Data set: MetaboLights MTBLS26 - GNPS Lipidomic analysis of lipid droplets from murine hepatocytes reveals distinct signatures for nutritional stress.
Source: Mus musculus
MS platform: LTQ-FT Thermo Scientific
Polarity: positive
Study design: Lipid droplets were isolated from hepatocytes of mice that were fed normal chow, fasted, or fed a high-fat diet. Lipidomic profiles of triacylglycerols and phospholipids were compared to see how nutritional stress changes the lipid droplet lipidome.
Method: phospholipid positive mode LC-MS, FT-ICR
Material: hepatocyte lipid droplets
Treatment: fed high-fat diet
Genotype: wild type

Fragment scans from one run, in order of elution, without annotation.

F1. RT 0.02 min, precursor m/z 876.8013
(576.4590;4)
(577.4316;100)
(603.4321;62)
(859.4221;21)

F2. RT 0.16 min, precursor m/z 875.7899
(575.3722;36)
(576.4185;73)
(577.4900;17)
(578.5171;33)
(601.4169;28)
(602.4183;61)
(603.3723;13)
(604.5109;19)
(840.6854;10)
(858.5529;100)

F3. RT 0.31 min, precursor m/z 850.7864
(550.4381;6)
(551.4435;33)
(576.4878;9)
(577.4201;100)
(578.5245;5)
(579.5164;7)
(833.4745;11)

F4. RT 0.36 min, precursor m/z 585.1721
(234.0222;44)
(261.2727;5)
(284.2140;50)
(285.2215;16)
(311.1818;5)
(313.2665;22)
(344.1818;6)
(346.3220;16)
(356.3500;26)
(363.9091;5)
(385.4546;8)
(402.1407;14)
(455.0909;5)
(456.5455;6)
(465.3667;18)
(467.2900;11)
(469.5455;6)
(471.4084;14)
(482.9091;5)
(485.2410;39)
(494.6778;18)
(520.1818;5)
(550.5455;7)
(559.8545;12)
(566.6833;12)
(567.5946;100)

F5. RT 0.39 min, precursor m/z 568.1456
(284.2979;24)
(324.2343;9)
(335.4109;7)
(359.3143;7)
(368.3132;9)
(378.2826;16)
(379.0016;12)
(396.3155;7)
(409.8682;6)
(425.1395;8)
(427.6750;8)
(435.2773;11)
(437.7711;9)
(485.3230;20)
(486.3126;11)
(495.5020;7)
(503.9958;28)
(519.0198;24)
(523.2601;12)
(532.1292;9)
(532.9065;18)
(533.7672;7)
(535.4467;15)
(536.3648;10)
(549.4358;100)
(550.5251;61)
(551.5957;10)
(556.3234;14)
(558.8725;21)

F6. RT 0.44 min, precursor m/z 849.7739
(549.4117;26)
(550.4003;54)
(551.4187;7)
(552.4211;17)
(575.4427;46)
(576.4440;100)
(577.4991;37)
(578.4244;60)
(604.4772;8)
(832.1789;12)
(832.7833;12)

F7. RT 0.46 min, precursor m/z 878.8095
(577.4733;40)
(578.4569;77)
(579.4105;100)
(603.5007;10)
(604.4727;40)
(605.5098;69)
(861.4209;30)

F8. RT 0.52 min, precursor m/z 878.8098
(577.4506;41)
(578.4692;73)
(579.4710;100)
(603.5416;10)
(604.4805;44)
(605.4365;74)
(861.6466;31)

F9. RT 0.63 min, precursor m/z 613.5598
(269.0983;22)
(283.2228;5)
(313.2971;53)
(314.3747;52)
(339.2556;42)
(340.2886;52)
(341.3434;4)
(354.9448;13)
(356.0129;83)
(357.1262;48)
(358.0995;100)
(424.3126;6)
(425.2297;5)
(426.1350;9)
(442.3138;6)
(494.6873;5)
(535.1323;5)
(556.2622;9)
(578.4423;81)
(595.8265;58)
(596.4689;53)

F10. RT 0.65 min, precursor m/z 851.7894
(551.3593;18)
(552.3898;37)
(577.4717;56)
(578.4374;100)
(579.5067;4)
(580.4954;4)
(834.6553;11)

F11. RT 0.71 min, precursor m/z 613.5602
(199.1335;6)
(284.1309;5)
(313.3315;23)
(314.3470;48)
(339.2443;34)
(340.2650;21)
(342.3289;5)
(355.1114;38)
(356.1277;45)
(357.1468;100)
(358.0443;48)
(373.9517;6)
(429.2592;9)
(454.4092;5)
(473.5174;13)
(578.1691;77)
(578.7828;24)
(595.7896;38)
(596.4718;20)

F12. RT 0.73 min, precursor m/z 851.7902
(551.4611;22)
(552.4318;34)
(577.4568;57)
(578.4690;100)
(834.5084;6)

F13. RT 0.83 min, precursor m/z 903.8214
(602.4722;5)
(603.4638;39)
(604.5563;100)
(868.7602;5)
(886.5820;24)

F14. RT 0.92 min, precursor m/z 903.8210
(601.5454;6)
(602.4500;7)
(603.4289;40)
(604.5338;100)
(606.6238;4)
(630.5570;5)
(886.6176;28)

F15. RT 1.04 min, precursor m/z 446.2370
(342.0461;4)
(387.1414;15)
(429.3543;100)
(430.1599;40)

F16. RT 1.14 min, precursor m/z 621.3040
(184.1416;11)
(265.3148;9)
(283.1346;9)
(339.7289;14)
(433.6845;10)
(459.2257;9)
(476.0478;8)
(511.7324;14)
(515.4202;10)
(529.6847;8)
(531.5953;10)
(546.7839;10)
(566.1287;9)
(585.4238;8)
(602.5142;54)
(603.3895;100)

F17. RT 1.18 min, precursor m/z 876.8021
(577.4354;100)
(603.4398;61)
(859.5626;25)

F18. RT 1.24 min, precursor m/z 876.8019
(577.4431;100)
(603.4288;60)
(859.5609;28)

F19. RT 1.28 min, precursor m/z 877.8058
(577.4669;65)
(578.4526;100)
(603.4508;34)
(604.5394;55)
(859.8324;7)
(860.6940;26)

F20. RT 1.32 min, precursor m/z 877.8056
(577.4221;65)
(578.4434;100)
(603.4863;39)
(604.4245;58)
(860.1546;12)
(860.7833;14)

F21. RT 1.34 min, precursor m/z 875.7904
(575.5370;44)
(576.4023;79)
(577.3829;16)
(578.4631;50)
(601.4857;31)
(602.4662;65)
(603.4431;15)
(604.6185;25)
(840.6858;12)
(858.5768;100)

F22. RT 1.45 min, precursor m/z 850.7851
(550.4843;6)
(551.3978;38)
(576.4487;9)
(577.4172;100)
(578.4307;8)
(579.5182;6)
(833.5252;11)

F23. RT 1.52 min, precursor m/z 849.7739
(549.4478;39)
(550.4448;55)
(551.4600;10)
(552.4124;24)
(575.4276;54)
(576.4722;100)
(577.4716;35)
(578.4655;77)
(604.3527;8)
(832.4866;28)

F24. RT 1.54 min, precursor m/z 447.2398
(264.3169;10)
(267.1352;6)
(269.0415;5)
(343.1874;5)
(370.0849;8)
(387.2323;7)
(388.1296;44)
(429.3575;18)
(430.1191;5)
(431.0334;100)

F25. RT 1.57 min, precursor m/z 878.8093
(577.4846;39)
(578.4833;83)
(579.4496;100)
(603.4832;8)
(604.4694;50)
(605.4615;60)
(861.5077;31)

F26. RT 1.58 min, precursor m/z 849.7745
(549.4560;37)
(550.4036;57)
(551.4916;11)
(552.4797;12)
(575.4496;50)
(576.4637;100)
(577.4999;37)
(578.4379;66)
(603.3748;5)
(604.4550;10)
(832.4650;26)

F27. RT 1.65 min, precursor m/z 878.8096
(577.4017;37)
(578.4509;79)
(579.4200;100)
(603.5357;11)
(604.4857;53)
(605.5305;60)
(861.5166;41)

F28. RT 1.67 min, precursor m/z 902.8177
(601.4811;12)
(603.4507;100)
(885.5919;25)

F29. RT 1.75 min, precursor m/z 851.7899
(551.4319;18)
(552.4121;35)
(577.4432;51)
(578.4598;100)
(834.6188;10)

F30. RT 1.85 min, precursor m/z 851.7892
(551.4233;19)
(552.5428;37)
(577.4286;51)
(578.4334;100)
(834.5632;6)
